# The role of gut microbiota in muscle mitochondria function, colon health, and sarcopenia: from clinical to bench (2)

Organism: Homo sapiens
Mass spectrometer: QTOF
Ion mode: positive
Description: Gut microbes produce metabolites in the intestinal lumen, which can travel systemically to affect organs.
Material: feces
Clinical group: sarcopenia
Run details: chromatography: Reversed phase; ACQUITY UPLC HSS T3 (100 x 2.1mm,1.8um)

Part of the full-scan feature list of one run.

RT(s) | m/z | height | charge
143 | 159.091 | 4.7e2 | -
143 | 268.163 | 4.4e2 | -
143 | 221.128 | 3.9e2 | -
143 | 87.044 | 3.8e2 | -
143 | 130.065 | 3.6e2 | -
143 | 235.107 | 3.4e2 | -
143 | 308.153 | 3.4e2 | -
143 | 283.127 | 3.2e2 | -
144 | 56.966 | 4.5e2 | -
144 | 213.159 | 4.2e2 | -
144 | 255.084 | 3.7e2 | -
144 | 197.082 | 3.2e2 | -
144 | 165.134 | 3.1e2 | -
144 | 208.083 | 1.0e3 | -
144 | 253.153 | 7.5e2 | -
144 | 256.116 | 6.0e2 | -
144 | 210.099 | 5.9e2 | -
144 | 191.025 | 4.3e2 | -
144 | 250.112 | 3.5e2 | -
144 | 310.129 | 3.4e2 | -
145 | 115.075 | 1.1e3 | -
145 | 231.054 | 1.1e3 | -
145 | 69.070 | 9.8e2 | -
145 | 246.018 | 7.8e2 | -
145 | 177.050 | 7.4e2 | -
145 | 259.997 | 6.3e2 | -
145 | 228.008 | 4.8e2 | -
145 | 291.136 | 4.1e2 | -
145 | 224.128 | 3.6e2 | -
145 | 171.033 | 1.6e3 | -
145 | 153.022 | 1.1e3 | -
145 | 258.112 | 7.2e2 | -
145 | 276.144 | 6.7e2 | -
145 | 212.059 | 4.9e2 | -
145 | 152.071 | 4.5e2 | -
145 | 321.146 | 4.3e2 | -
145 | 290.103 | 3.5e2 | -
145 | 97.065 | 3.4e2 | -
145 | 214.108 | 3.2e2 | -
145 | 245.101 | 3.0e2 | -
146 | 194.118 | 1.1e3 | -
146 | 233.149 | 7.0e2 | -
146 | 99.044 | 5.9e2 | -
146 | 118.066 | 5.8e2 | -
146 | 119.073 | 4.6e2 | -
146 | 91.055 | 4.0e2 | -
146 | 262.143 | 3.1e2 | -
146 | 264.123 | 6.7e2 | -
146 | 296.197 | 5.1e2 | -
146 | 167.070 | 5.1e2 | -
146 | 197.090 | 4.8e2 | -
146 | 252.122 | 3.9e2 | -
146 | 293.114 | 3.8e2 | -
146 | 382.150 | 3.4e2 | -
146 | 303.169 | 3.3e2 | -
146 | 307.130 | 3.1e2 | -
147 | 247.108 | 6.4e2 | -
147 | 301.119 | 5.5e2 | -
147 | 278.140 | 4.5e2 | -
147 | 181.085 | 3.7e2 | -
147 | 206.118 | 3.2e2 | -
147 | 338.168 | 2.9e2 | -
147 | 211.058 | 2.7e2 | -
147 | 241.155 | 7.0e2 | -
147 | 289.212 | 6.6e2 | -
147 | 139.075 | 4.7e2 | -
147 | 137.060 | 4.1e2 | -
147 | 320.153 | 3.9e2 | -
147 | 239.092 | 3.8e2 | -
147 | 96.044 | 3.5e2 | -
147 | 245.099 | 3.1e2 | -
148 | 271.080 | 1.1e3 | -
148 | 293.063 | 6.1e2 | -
148 | 279.206 | 4.0e2 | -
148 | 269.096 | 3.2e2 | -
148 | 363.157 | 2.8e2 | -
148 | 195.102 | 5.0e2 | -
148 | 226.119 | 5.0e2 | -
148 | 292.173 | 4.2e2 | -
148 | 155.070 | 3.5e2 | -
148 | 336.150 | 2.8e2 | -
149 | 459.146 | 8.7e2 | -
149 | 268.164 | 8.2e2 | -
149 | 259.114 | 6.1e2 | -
149 | 197.117 | 4.1e2 | -
149 | 241.107 | 4.1e2 | -
149 | 98.962 | 3.8e2 | -
149 | 260.129 | 3.5e2 | -
149 | 271.165 | 3.4e2 | -
149 | 316.120 | 2.6e2 | -
149 | 195.111 | 5.8e2 | -
149 | 273.124 | 4.0e2 | -
149 | 361.140 | 3.1e2 | -
150 | 254.139 | 1.4e3 | -
150 | 218.118 | 7.8e2 | -
150 | 192.138 | 7.1e2 | -
150 | 367.149 | 5.6e2 | -
150 | 297.144 | 5.5e2 | -
150 | 171.101 | 3.6e2 | -
150 | 375.160 | 3.5e2 | -
150 | 232.097 | 3.3e2 | -
150 | 285.180 | 3.0e2 | -
150 | 454.192 | 2.9e2 | -
150 | 231.117 | 2.5e2 | -
150 | 186.149 | 1.0e3 | -
150 | 311.160 | 7.2e2 | -
150 | 278.102 | 6.2e2 | -
150 | 309.145 | 4.9e2 | -
150 | 290.141 | 4.8e2 | -
150 | 232.133 | 4.6e2 | -
150 | 296.160 | 4.3e2 | -
150 | 339.157 | 4.3e2 | -
150 | 143.070 | 3.7e2 | -
150 | 224.092 | 3.6e2 | -
150 | 143.019 | 3.0e2 | -
151 | 295.165 | 1.1e3 | -
151 | 170.154 | 9.1e2 | -
151 | 242.150 | 7.3e2 | -
151 | 337.184 | 6.4e2 | -
151 | 303.136 | 5.8e2 | -
151 | 306.135 | 4.6e2 | -
151 | 56.966 | 3.6e2 | -
151 | 333.145 | 3.6e2 | -
151 | 350.168 | 3.6e2 | -
151 | 302.207 | 3.4e2 | -
151 | 322.129 | 3.3e2 | -
151 | 315.136 | 3.1e2 | -
151 | 308.151 | 3.0e2 | -
151 | 91.015 | 2.9e2 | -
151 | 277.156 | 2.7e2 | -
151 | 211.096 | 6.7e2 | -
151 | 315.191 | 5.7e2 | -
151 | 310.185 | 4.4e2 | -
151 | 324.146 | 4.4e2 | -
151 | 127.075 | 4.3e2 | -
151 | 362.206 | 4.0e2 | -
151 | 185.012 | 3.8e2 | -
151 | 393.193 | 3.5e2 | -
151 | 243.118 | 3.5e2 | -
151 | 393.156 | 3.3e2 | -
151 | 85.029 | 3.1e2 | -
151 | 182.082 | 2.9e2 | -
151 | 225.112 | 2.9e2 | -
152 | 303.171 | 7.4e2 | -
152 | 289.939 | 3.3e2 | -
152 | 280.168 | 3.3e2 | -
152 | 286.139 | 3.2e2 | -
152 | 359.160 | 2.8e2 | -
152 | 266.139 | 1.3e3 | -
152 | 212.103 | 6.3e2 | -
152 | 449.196 | 4.0e2 | -
152 | 197.080 | 3.8e2 | -
152 | 118.086 | 3.7e2 | -
152 | 283.175 | 3.5e2 | -
152 | 210.114 | 2.7e2 | -
153 | 263.142 | 9.0e2 | -
153 | 373.208 | 8.1e2 | -
153 | 243.149 | 4.6e2 | -
153 | 285.128 | 3.4e2 | -
153 | 313.121 | 2.7e2 | -
153 | 190.050 | 5.9e2 | -
153 | 251.090 | 5.8e2 | -
153 | 183.101 | 4.7e2 | -
153 | 272.233 | 4.6e2 | -
153 | 292.162 | 3.8e2 | -
153 | 191.022 | 3.0e2 | -
154 | 281.149 | 1.0e3 | -
154 | 264.159 | 6.4e2 | -
154 | 300.145 | 6.1e2 | -
154 | 334.130 | 3.8e2 | -
154 | 313.154 | 1.5e3 | -
154 | 314.207 | 1.3e3 | -
154 | 150.127 | 1.0e3 | -
154 | 346.233 | 5.8e2 | -
154 | 318.136 | 4.8e2 | -
154 | 257.190 | 4.5e2 | -
154 | 239.089 | 4.2e2 | -
154 | 294.145 | 3.5e2 | -
154 | 293.113 | 2.8e2 | -
155 | 68.994 | 7.1e2 | -
155 | 337.140 | 6.2e2 | -
155 | 265.114 | 3.4e2 | -
155 | 386.228 | 1.4e3 | -
155 | 260.092 | 4.5e2 | -
155 | 366.202 | 3.5e2 | -
155 | 314.138 | 3.3e2 | -
155 | 308.113 | 3.1e2 | -
156 | 156.102 | 1.1e3 | -
156 | 217.155 | 9.0e2 | -
156 | 326.038 | 6.9e2 | -
156 | 182.100 | 5.1e2 | -
156 | 290.103 | 4.0e2 | -
156 | 176.106 | 3.0e2 | -
156 | 316.223 | 1.1e3 | -
156 | 86.061 | 6.4e2 | -
156 | 287.045 | 6.3e2 | -
156 | 227.175 | 5.5e2 | -
156 | 325.143 | 5.1e2 | -
156 | 320.146 | 4.1e2 | -
157 | 140.107 | 9.2e2 | -
